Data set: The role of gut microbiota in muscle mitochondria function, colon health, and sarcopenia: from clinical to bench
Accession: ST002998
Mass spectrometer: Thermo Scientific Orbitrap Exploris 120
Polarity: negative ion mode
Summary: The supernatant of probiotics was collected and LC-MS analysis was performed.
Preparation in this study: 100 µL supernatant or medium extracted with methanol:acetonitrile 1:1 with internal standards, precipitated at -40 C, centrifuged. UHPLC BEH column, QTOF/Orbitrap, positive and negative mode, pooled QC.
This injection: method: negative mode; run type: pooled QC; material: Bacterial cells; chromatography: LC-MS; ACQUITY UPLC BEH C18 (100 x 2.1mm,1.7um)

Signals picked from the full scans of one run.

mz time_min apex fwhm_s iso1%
729.3 3.93 3.4e5 3 -
728.8 3.93 3.2e5 3 -
905.5 3.93 2.9e5 3 -
967.5 3.93 2.4e5 5 -
300.1 3.93 2.3e5 5 -
648.8 3.93 2.0e5 3 -
485.2 3.93 1.9e5 11 -
879.4 3.93 9.5e4 3 -
282.1 3.93 7.4e4 3 -
432.7 3.94 2.3e6 3 16
382.1 3.94 1.4e6 3 -
866.4 3.94 1.1e6 3 43
433.2 3.94 9.2e5 3 -
304.5 3.94 8.7e5 3 -
383.1 3.94 7.7e5 4 -
344.1 3.94 6.1e5 4 -
363.2 3.94 5.8e5 3 -
727.3 3.94 5.8e5 3 -
610.1 3.94 5.5e5 3 -
317.1 3.94 4.5e5 4 -
249.1 3.94 4.3e5 4 -
629.8 3.94 3.0e5 3 -
450.1 3.94 2.7e5 3 -
398.7 3.94 2.7e5 5 -
359.7 3.94 2.6e5 3 -
363.7 3.94 2.4e5 3 -
480.2 3.94 1.6e5 3 -
455.7 3.94 1.2e5 5 -
720.3 3.95 1.1e6 3 41
431.1 3.95 9.4e5 8 -
532.2 3.95 8.7e5 7 -
720.8 3.95 8.1e5 3 -
343.7 3.95 5.3e5 4 -
404.1 3.95 4.8e5 4 -
188.0 3.95 3.8e5 3 -
469.1 3.95 2.4e5 5 -
435.2 3.95 2.3e5 3 -
571.3 3.95 1.9e5 8 -
469.2 3.95 1.7e5 2 -
749.3 3.95 1.5e5 5 -
281.2 3.95 1.5e5 18 -
740.4 3.95 1.4e5 3 -
482.2 3.95 1.2e5 3 -
148.0 3.95 1.0e5 8 -
422.2 3.95 9.9e4 3 -
284.3 3.95 9.6e4 5 -
760.4 3.95 9.0e4 3 -
324.5 3.96 9.6e5 5 -
650.3 3.96 7.8e5 3 29
438.6 3.96 7.4e5 3 -
650.8 3.96 5.4e5 3 -
1134.7 3.96 4.6e5 3 68
515.2 3.96 3.0e5 3 -
314.6 3.96 2.0e5 3 -
366.1 3.96 1.8e5 5 -
749.9 3.96 1.3e5 3 -
551.2 3.96 8.3e4 6 -
304.1 3.97 1.9e6 6 -
611.2 3.97 1.0e6 3 -
223.0 3.97 1.0e6 3 -
385.1 3.97 8.3e5 3 -
189.1 3.97 5.9e5 4 -
587.3 3.97 5.2e5 3 -
702.3 3.97 3.2e5 3 36
546.2 3.97 2.8e5 9 -
549.3 3.97 2.7e5 5 -
350.7 3.97 2.5e5 5 -
325.0 3.97 2.2e5 5 -
650.1 3.97 2.1e5 5 -
671.3 3.97 1.7e5 3 -
658.8 3.97 1.4e5 3 -
908.4 3.97 1.2e5 3 -
142.1 3.97 1.2e5 25 -
156.1 3.97 1.2e5 19 -
659.3 3.97 1.1e5 7 -
122.0 3.97 8.1e4 24 -
473.2 3.98 1.4e6 9 -
688.3 3.98 1.2e6 5 36
489.2 3.98 8.6e5 5 -
361.1 3.98 8.4e5 7 -
530.2 3.98 5.4e5 7 -
283.1 3.98 5.1e5 3 -
503.2 3.98 4.5e5 9 -
295.1 3.98 2.6e5 5 -
149.0 3.98 1.9e5 3 -
165.0 3.98 1.4e5 9 -
313.1 3.98 1.4e5 2 -
441.7 3.98 1.3e5 3 -
427.6 3.98 1.3e5 5 -
712.3 3.98 1.1e5 3 -
634.3 3.98 9.8e4 6 -
629.3 4.00 1.5e6 3 27
293.6 4.00 7.8e5 3 -
372.1 4.00 5.9e5 3 -
185.1 4.00 4.1e5 4 -
521.2 4.00 3.7e5 5 23
314.1 4.00 3.2e5 3 -
733.3 4.00 3.0e5 5 38
297.1 4.00 2.9e5 5 -
485.2 4.00 2.4e5 6 -
